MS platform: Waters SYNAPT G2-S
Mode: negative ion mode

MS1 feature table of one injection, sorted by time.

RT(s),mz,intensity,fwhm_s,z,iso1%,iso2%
22,143.936,3.4e2,16,-,-,-
30,135.902,1.1e2,20,-,-,-
51,130.051,5.8e2,13,-,-,-
54,206.959,3.8e2,25,-,-,-
59,228.939,1.3e3,20,-,-,-
59,474.879,1.1e3,16,-,-,-
59,292.957,9.9e2,20,-,-,-
59,370.904,8.7e2,25,-,-,-
59,403.012,7.7e2,16,-,-,-
59,270.827,5.8e2,16,-,-,-
59,111.240,4.0e2,15,-,-,-
59,196.885,2.7e2,25,-,-,-
63,220.975,1.5e3,24,-,-,-
63,457.938,1.3e3,12,-,-,-
63,363.879,1.3e3,16,-,-,-
63,213.001,1.3e3,20,-,-,-
63,568.938,1.1e3,16,-,-,-
63,490.852,7.1e2,16,-,-,-
63,296.960,6.4e2,28,-,-,-
63,418.983,5.5e2,16,-,-,-
66,343.027,1.3e3,25,-,-,-
66,408.998,1.3e3,12,-,-,-
66,280.988,1.2e3,32,-,-,-
66,133.050,1.1e3,15,-,-,-
66,248.967,7.2e2,40,-,-,-
66,270.958,7.2e2,20,-,-,-
66,463.985,7.2e2,15,-,-,-
66,396.050,3.8e2,40,-,-,-
71,188.056,1.5e3,15,-,-,-
71,342.940,1.3e3,16,-,-,-
71,338.087,1.3e3,33,1,29,-
71,110.025,1.2e3,20,-,-,-
71,233.012,1.0e3,36,-,-,-
71,218.049,8.0e2,16,-,-,-
74,180.912,6.0e2,40,-,-,-
74,284.086,5.3e2,25,-,-,-
74,258.991,3.8e2,28,-,-,-
74,156.067,3.4e2,21,-,-,-
74,387.045,2.4e2,16,-,-,-
79,418.109,1.5e3,16,-,-,-
79,301.055,1.5e3,35,-,-,-
79,286.103,1.4e3,23,-,-,-
79,267.096,1.3e3,23,-,-,-
79,308.085,8.8e2,16,-,-,-
79,485.087,4.3e2,23,-,-,-
79,169.014,2.3e2,28,-,-,-
82,258.043,1.5e3,16,-,-,-
82,151.001,7.8e2,16,-,-,-
82,172.061,5.7e2,16,-,-,-
82,254.917,4.5e2,31,-,-,-
82,252.947,4.2e2,25,-,-,-
82,289.085,3.8e2,16,-,-,-
82,227.103,3.4e2,28,-,-,-
82,168.078,3.3e2,16,-,-,-
82,248.899,1.9e2,20,-,-,-
87,343.067,1.5e3,28,-,-,-
87,152.072,1.4e3,15,-,-,-
87,289.056,1.2e3,20,-,-,-
87,166.014,1.0e3,15,-,-,-
87,198.041,9.4e2,15,-,-,-
87,186.929,7.5e2,40,-,-,-
87,250.039,4.9e2,28,-,-,-
87,224.994,4.7e2,28,-,-,-
87,129.056,4.1e2,28,-,-,-
87,123.008,2.5e2,43,-,-,-
87,351.975,1.9e2,15,-,-,-
87,450.016,1.6e2,20,-,-,-
91,133.051,1.2e3,16,-,-,-
91,132.991,8.9e2,16,-,-,-
91,242.067,6.4e2,28,-,-,-
91,160.998,4.6e2,28,-,-,-
91,215.054,2.6e2,28,-,-,-
94,135.031,1.2e3,20,-,-,-
94,171.027,8.8e2,16,-,-,-
94,229.070,7.5e2,53,-,-,-
94,210.039,6.3e2,15,-,-,-
94,232.998,5.1e2,28,-,-,-
94,164.927,2.2e2,31,-,-,-
99,143.035,1.5e3,20,-,-,-
99,174.956,1.1e3,40,-,-,-
99,269.077,1.1e3,15,-,-,-
99,265.032,1.0e3,20,-,-,-
99,234.991,9.9e2,45,-,-,-
99,145.931,6.6e2,36,-,-,-
99,130.966,4.9e2,36,-,-,-
99,235.924,3.0e2,36,-,-,-
102,405.100,1.5e3,28,-,-,-
102,187.109,1.1e3,33,-,-,-
102,203.997,9.6e2,13,-,-,-
102,213.087,7.3e2,21,-,-,-
107,216.034,1.2e3,12,-,-,-
110,267.073,9.9e2,13,-,-,-
115,217.071,1.5e3,15,-,-,-
115,356.096,1.3e3,29,-,-,-
115,171.066,1.1e3,33,-,-,-
115,187.061,8.9e2,20,-,-,-
115,400.089,8.3e2,12,-,-,-
115,325.993,7.1e2,20,-,-,-
119,333.081,1.5e3,12,-,-,-
122,391.123,1.4e3,24,-,-,-
